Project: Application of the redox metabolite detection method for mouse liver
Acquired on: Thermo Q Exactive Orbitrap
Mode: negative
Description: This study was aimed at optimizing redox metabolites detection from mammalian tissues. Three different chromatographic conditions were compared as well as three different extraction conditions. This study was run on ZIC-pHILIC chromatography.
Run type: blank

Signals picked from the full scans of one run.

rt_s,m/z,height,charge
1098,352.870,1.7e4,-
1100,134.973,2.3e4,-
1100,113.036,1.7e4,-
1100,201.113,1.6e4,-
1100,139.015,1.2e4,-
1100,149.061,1.2e4,-
1100,227.129,1.2e4,-
1100,272.929,1.2e4,-
1100,354.890,1.1e4,-
1101,360.889,1.2e4,-
1101,224.028,1.2e4,-
1103,242.221,1.7e4,-
1103,236.174,1.4e4,-
1103,123.020,1.4e4,-
1103,464.992,1.3e4,-
1103,292.891,1.3e4,-
1104,436.827,1.1e4,-
1104,108.046,1.6e4,-
1104,167.038,1.6e4,-
1104,168.013,1.5e4,-
1104,269.212,1.5e4,-
1104,278.881,1.1e4,-
1106,221.182,2.3e4,-
1106,140.035,1.8e4,-
1106,123.009,1.7e4,-
1106,125.061,1.7e4,-
1107,196.936,2.1e4,-
1107,344.853,2.1e4,-
1107,187.061,2.0e4,-
1107,143.035,1.9e4,-
1107,169.098,1.7e4,-
1107,249.171,1.4e4,-
1109,148.962,1.4e4,-
1109,251.165,1.2e4,-
1109,225.186,1.2e4,-
1109,316.883,1.2e4,-
1109,161.036,1.1e4,-
1110,255.901,1.9e4,-
1110,368.871,1.8e4,-
1110,119.050,1.5e4,-
